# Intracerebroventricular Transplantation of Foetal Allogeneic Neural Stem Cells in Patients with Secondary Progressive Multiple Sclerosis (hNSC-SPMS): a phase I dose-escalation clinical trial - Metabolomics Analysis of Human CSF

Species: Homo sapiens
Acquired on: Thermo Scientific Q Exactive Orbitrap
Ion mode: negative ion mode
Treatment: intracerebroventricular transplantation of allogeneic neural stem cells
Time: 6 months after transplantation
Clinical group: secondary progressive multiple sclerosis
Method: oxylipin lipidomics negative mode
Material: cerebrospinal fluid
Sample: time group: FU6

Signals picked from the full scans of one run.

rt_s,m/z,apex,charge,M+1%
251,507.0286,3.4e4,-,-
251,380.9963,2.7e4,-,-
251,127.0380,2.3e4,-,-
251,436.9587,2.2e4,-,-
251,517.0307,2.2e4,-,-
251,581.0477,2.0e4,-,-
251,513.0592,3.2e5,1,38
251,503.0308,3.2e5,1,36
251,304.9643,2.2e5,-,-
251,423.0094,2.0e5,1,28
251,232.9244,1.0e5,-,-
251,495.0490,8.7e4,1,32
251,557.0854,7.0e4,1,44
251,627.0370,6.0e4,-,-
251,512.9783,5.6e4,1,39
251,350.9698,5.4e4,-,-
251,305.9635,4.6e4,-,-
251,347.0114,4.6e4,-,-
251,284.9743,4.1e4,-,-
251,628.0373,4.0e4,1,64
251,274.9718,3.6e4,-,-
251,434.9626,3.5e4,-,-
251,306.9608,3.1e4,-,-
251,530.0494,2.8e4,-,-
251,239.4434,2.6e4,-,-
251,453.0375,2.1e4,-,-
251,307.1586,1.5e5,1,16
252,303.9886,3.5e4,-,-
252,271.2280,1.2e5,1,18
252,795.3756,3.1e4,1,44
253,292.9951,2.5e4,-,-
253,425.0534,2.1e5,1,31
253,479.1082,3.5e4,1,36
254,435.0820,8.2e4,-,-
254,226.9866,7.2e4,-,-
254,222.6796,5.5e4,-,-
254,367.0138,3.7e4,-,-
254,269.0341,3.4e4,-,-
254,291.0160,9.3e4,-,-
254,283.0859,8.4e4,-,-
254,349.0553,8.3e4,1,21
254,233.0280,4.9e4,-,-
254,439.0537,2.7e4,-,-
254,165.0659,2.4e4,-,-
254,333.1363,2.6e5,1,17
254,383.2416,1.8e5,1,23
254,323.1066,5.9e4,-,-
255,223.3746,7.0e4,-,-
255,451.2294,2.7e4,-,-
255,401.1227,2.3e4,-,-
255,319.1224,2.3e4,-,-
255,243.1966,4.2e4,-,-
255,223.3787,3.0e4,-,-
256,284.9743,8.7e4,-,-
256,559.3853,6.4e4,1,33
256,517.0310,2.5e4,-,-
256,365.1405,6.3e4,-,-
256,499.0724,2.7e5,1,35
256,167.0192,2.5e5,-,-
256,509.1005,1.8e5,1,39
256,463.0957,1.5e5,1,40
256,242.0377,7.6e4,-,-
256,313.2385,6.5e4,1,21
256,243.0356,6.2e4,-,-
256,553.1273,4.8e4,-,-
256,389.2549,2.1e4,-,-
257,416.3747,3.4e4,-,-
257,554.1276,3.1e4,-,-
257,375.0245,1.4e5,1,27
257,409.0221,8.1e4,1,22
257,441.0328,3.8e4,-,-
258,297.2436,2.5e5,1,21
258,436.9703,9.6e4,1,31
258,573.0262,8.1e4,1,45
258,595.0084,4.7e4,-,-
258,377.0387,4.4e4,-,-
258,562.9974,4.0e4,1,45
258,391.2703,2.4e4,-,-
258,359.0108,2.1e4,-,-
258,311.2228,5.3e4,-,-
258,505.0513,4.0e4,-,-
258,171.1381,3.0e4,-,-
258,499.0206,2.1e4,-,-
258,485.0200,5.8e4,1,33
258,299.2231,4.3e4,-,-
258,195.0145,3.5e4,-,-
258,323.1899,3.0e4,-,-
258,343.0528,2.5e4,-,-
258,168.0188,2.4e4,-,-
259,282.9949,1.1e5,-,-
259,307.0471,6.3e4,-,-
259,365.0346,4.0e4,-,-
259,204.9398,2.6e4,-,-
259,433.0120,3.3e4,-,-
259,479.0172,3.3e4,-,-
260,277.1842,1.6e5,1,13
260,427.0499,4.0e4,-,-
260,388.3431,3.9e4,-,-
260,472.3389,3.6e4,-,-
260,302.0226,3.1e4,-,-
260,283.9940,2.6e4,-,-
260,479.1083,2.4e4,-,-
260,295.2281,2.1e4,-,-
260,300.0255,3.0e5,-,-
260,301.0232,2.2e5,-,-
260,317.0713,1.9e5,1,12
260,415.3179,1.3e5,1,28
260,269.0339,1.1e5,-,-
260,425.0535,8.8e4,-,-
260,381.0537,7.3e4,1,41
260,403.1105,6.3e4,-,-
260,519.1032,5.8e4,-,-
260,525.0409,4.1e4,1,45
260,416.0020,3.7e4,-,-
260,558.0174,3.4e4,-,-
260,535.1347,2.0e4,-,-
261,627.1644,1.7e5,1,53
261,387.0971,1.4e5,-,-
261,312.4975,8.2e4,-,-
261,363.0767,3.9e4,-,-
261,353.0487,3.4e4,-,-
261,292.9951,3.2e4,-,-
261,413.0030,2.8e4,-,-
261,527.0751,2.7e4,1,55
261,541.0367,2.7e4,-,-
261,313.4949,2.6e4,-,-
261,415.0035,2.6e4,-,-
261,359.7940,2.5e4,-,-
261,458.0008,2.3e4,-,-
261,267.0544,2.1e4,-,-
261,313.6567,1.5e5,1,29
261,463.0592,1.4e5,1,36
261,517.0461,6.7e4,1,34
261,459.0070,6.3e4,1,25
261,223.3753,4.9e4,-,-
261,437.0246,4.5e4,-,-
261,318.9803,3.2e4,-,-
261,456.3445,2.5e4,-,-
261,127.0388,2.1e4,-,-
261,509.0642,2.0e4,-,-
261,299.2587,3.7e4,-,-
262,409.2726,8.6e4,1,27
262,521.0827,2.4e5,1,38
262,585.0989,9.6e4,1,47
262,226.9864,6.6e4,-,-
262,575.0701,6.5e4,1,44
262,367.0139,3.4e4,-,-
262,785.5068,2.2e4,-,-
263,407.2569,1.1e5,-,-
263,409.2539,3.4e4,-,-
263,130.9824,2.2e4,-,-
263,435.0819,1.7e5,1,44
263,118.9609,3.2e5,-,-
263,225.0071,3.1e5,-,-
263,455.0722,8.3e4,-,-
264,427.0672,2.1e5,-,-
264,179.0190,1.5e5,-,-
264,136.9719,1.1e5,-,-
264,301.0055,9.4e4,-,-
264,136.0466,6.3e4,-,-
264,357.0135,3.2e5,1,31
264,137.0263,3.1e5,-,-
264,133.9846,3.0e5,-,-
264,168.0187,2.8e5,-,-
264,153.0019,2.7e5,-,-
264,166.2626,2.7e5,-,-
264,377.2729,2.5e5,1,23
264,224.0314,2.4e5,-,-
264,165.8183,1.3e5,-,-
264,151.9872,1.2e5,-,-
264,166.7748,1.1e5,-,-
264,150.4967,9.0e4,-,-
264,195.0143,8.7e4,-,-
264,212.0452,8.4e4,-,-
264,487.0216,8.3e4,-,-
264,165.5559,8.2e4,-,-
264,163.3297,6.5e4,-,-
264,209.3821,6.5e4,-,-
264,213.0249,5.3e4,-,-
264,102.9554,4.4e4,-,-
264,152.9670,1.6e5,-,-
264,193.0352,1.2e5,-,-
264,233.0279,1.2e5,-,-
264,267.9639,7.1e4,-,-
264,532.0197,4.9e4,-,-
265,165.8154,1.6e5,-,-
265,409.0215,1.5e5,-,-
265,132.9755,1.2e5,-,-
265,477.1287,1.1e5,-,-
265,393.1051,7.8e4,-,-
265,164.5875,6.5e4,-,-
265,166.8108,1.4e5,-,-
265,632.0360,1.3e5,-,-
265,428.0676,6.4e4,-,-
265,323.1686,5.6e4,-,-
265,447.0799,5.3e4,-,-
265,141.0658,4.0e4,-,-
265,221.1542,2.2e5,-,-
265,112.0390,4.1e4,-,-
266,446.0855,6.8e4,-,-
266,218.9818,5.4e4,-,-
266,731.1775,5.1e4,-,-
266,233.0153,5.1e4,-,-
266,138.0548,3.7e4,-,-
266,131.0337,3.2e4,-,-
266,327.2540,3.0e5,1,29
266,250.1447,1.2e5,-,-
266,203.0595,6.3e4,-,-
266,729.3648,4.4e4,-,-
266,349.2358,4.2e4,-,-
266,143.0451,4.2e4,-,-
266,499.0720,3.5e4,-,-
266,311.2591,3.4e4,-,-
266,125.0343,3.4e4,-,-
266,270.2155,2.3e4,-,-
267,635.0372,1.3e5,1,39
267,647.0640,9.6e4,-,-
267,271.2278,5.4e4,-,-
267,178.0977,5.1e4,-,-
267,409.2723,4.4e4,-,-
267,155.0815,3.3e4,-,-
267,645.0658,2.3e5,-,-
267,523.0616,9.4e4,1,47
267,187.1332,3.4e4,-,-
267,166.0863,2.8e4,-,-
267,134.0348,2.2e4,-,-
267,299.2591,2.1e4,-,-
268,240.0637,8.6e4,-,-
268,634.0147,1.0e5,-,-
268,583.4325,8.5e4,-,-
268,244.9972,8.3e4,-,-
268,215.0093,4.0e4,-,-
268,162.0187,3.8e4,-,-
268,171.0190,3.3e4,-,-
268,539.0941,3.1e5,1,28
268,452.0721,2.9e5,1,30
268,761.1503,2.6e5,1,57
268,465.0549,2.6e5,-,-
268,379.1558,2.5e5,-,-
268,503.0688,2.3e5,1,29
268,477.0929,2.3e5,1,51
268,465.0920,2.2e5,1,44
268,274.9716,2.2e5,-,-
268,305.9637,2.1e5,-,-
268,527.0200,2.0e5,1,34
268,689.1107,1.9e5,1,52
268,363.0421,1.3e5,-,-
268,717.1052,1.3e5,1,52
268,646.0664,1.3e5,-,-
268,171.0264,1.1e5,-,-
268,469.0435,9.9e4,-,-
268,505.0516,9.8e4,-,-
268,287.0443,9.5e4,-,-
268,507.1035,8.9e4,-,-
268,667.0474,8.4e4,-,-
268,266.9629,8.0e4,-,-
268,473.0296,7.4e4,-,-
268,128.9583,7.0e4,-,-
268,102.7793,6.2e4,-,-
268,118.9255,4.1e4,-,-
268,230.9451,3.5e4,-,-
269,208.9752,2.8e5,-,-
269,226.9863,2.8e5,-,-
269,350.9703,2.5e5,-,-
269,701.2521,2.3e5,1,53
269,491.9984,2.1e5,-,-
269,492.9978,1.7e5,1,41
269,301.0056,1.7e5,-,-
269,487.0541,1.2e5,-,-
269,417.0707,1.2e5,-,-
269,306.9611,1.2e5,-,-
269,491.0895,1.2e5,-,-
269,390.2656,9.2e4,-,-
269,653.0883,7.9e4,-,-
269,302.9851,7.4e4,-,-
269,348.0103,7.4e4,-,-
269,467.0535,7.0e4,-,-
269,431.1235,6.5e4,-,-
269,641.1072,6.4e4,-,-
269,565.0182,5.4e4,-,-
269,405.0881,5.3e4,-,-
269,485.0547,5.2e4,-,-
269,209.9750,4.8e4,-,-
269,323.2199,4.4e4,-,-
269,279.1636,1.9e5,-,-
269,525.0400,1.3e5,1,48
269,443.0122,8.2e4,-,-
269,483.0594,7.8e4,-,-
269,474.0938,4.8e4,-,-
269,593.0385,4.0e4,-,-
269,349.0085,4.0e4,-,-
269,275.9714,4.0e4,-,-
269,127.0382,3.1e4,-,-
269,180.9722,1.5e5,-,-
269,433.0130,1.4e5,-,-
269,507.1390,1.3e5,-,-
269,501.0511,1.2e5,-,-
269,488.1076,1.1e5,1,49
269,530.0038,6.4e4,-,-
269,102.9554,6.4e4,-,-
269,558.9899,5.9e4,-,-
269,569.0668,5.8e4,-,-
269,434.0110,5.5e4,-,-
269,503.0486,5.2e4,-,-
269,277.1844,5.0e4,-,-
269,369.1269,4.6e4,-,-
270,655.0686,5.3e4,-,-
270,523.0615,1.5e5,1,47
270,165.2627,5.6e4,-,-
270,489.0005,5.0e4,-,-
270,201.1126,2.6e4,-,-
270,431.0316,1.0e5,1,44
271,313.2384,4.2e4,-,-
271,573.3314,2.8e4,-,-
271,323.1687,2.4e4,-,-
271,103.0386,1.1e5,-,-
271,451.0227,8.1e4,1,30
271,409.2726,6.0e4,-,-
271,729.4793,3.5e4,-,-
271,410.0216,2.2e4,-,-
271,213.1128,2.0e4,-,-
271,447.0642,3.0e5,1,41
271,423.0442,5.9e4,-,-
271,313.0430,5.3e4,-,-
271,529.3055,5.2e4,-,-
271,463.0771,5.1e4,-,-
271,218.9819,3.7e4,-,-
271,127.0864,3.2e4,-,-
271,465.2142,3.2e4,-,-
271,479.0184,3.0e4,-,-
272,421.2267,2.4e5,1,28
272,441.2525,2.1e5,1,31
272,485.2787,1.2e5,1,22
272,411.0194,5.8e4,-,-
272,464.2371,2.2e4,-,-
272,163.0867,2.0e4,-,-
272,303.9888,2.8e4,-,-
273,345.1321,5.5e4,-,-
273,327.0942,3.7e4,-,-
273,341.2696,5.7e4,-,-
273,499.0720,3.9e4,1,28
273,525.0402,3.9e4,1,51
273,789.4222,2.6e4,-,-
273,612.3306,2.2e4,-,-
274,564.3310,2.8e4,-,-
274,292.2035,2.3e4,-,-
274,358.9935,6.2e4,1,27
274,164.8207,5.0e4,-,-
274,485.0203,3.4e4,-,-
274,487.0169,2.7e4,-,-
274,148.8206,2.1e4,-,-
275,165.2610,8.4e4,-,-
275,223.3755,3.9e4,-,-
275,216.1237,3.2e4,-,-
275,146.9223,3.1e4,-,-
275,405.0349,3.1e4,-,-
275,179.0555,2.8e4,-,-
275,242.9433,2.6e4,-,-
275,239.4451,2.2e4,-,-
275,463.0599,2.1e4,-,-
275,229.1805,2.1e4,-,-
275,407.2570,1.6e5,1,24
275,593.1224,1.2e5,1,52
275,291.2001,1.2e5,-,-
275,571.1115,3.1e4,-,-
275,229.1441,2.2e4,-,-
275,409.2728,9.2e4,1,28
275,150.0662,7.4e4,-,-
275,523.0619,7.2e4,1,45
275,121.0282,6.9e4,-,-
275,123.0551,5.8e4,-,-
275,226.0065,4.0e4,-,-
275,125.0708,3.1e4,-,-
275,233.1544,2.8e4,-,-
275,249.9780,2.7e4,-,-
275,373.1632,2.6e4,-,-
275,191.1071,2.6e4,-,-
275,164.9264,2.5e4,-,-
275,132.0555,2.2e4,-,-
275,337.1846,2.1e4,-,-
276,305.1759,2.0e5,1,25
276,503.2865,3.3e4,-,-
276,192.9281,2.1e4,-,-
276,153.0659,2.2e4,-,-
277,199.1333,4.8e4,-,-
277,307.0472,4.2e4,-,-
277,173.0810,3.9e4,-,-
277,133.0396,2.6e4,-,-
277,577.0861,2.3e4,-,-
277,150.0011,2.3e4,-,-
277,373.0636,2.1e4,-,-
277,729.1786,1.3e5,1,66
277,154.0863,4.5e4,-,-
277,658.1581,4.1e4,-,-
277,125.0344,2.8e4,-,-
277,134.0348,2.8e4,-,-
277,181.0974,2.7e4,-,-
277,132.9222,2.0e4,-,-
277,300.0434,1.1e5,-,-
277,243.1964,9.6e4,1,15
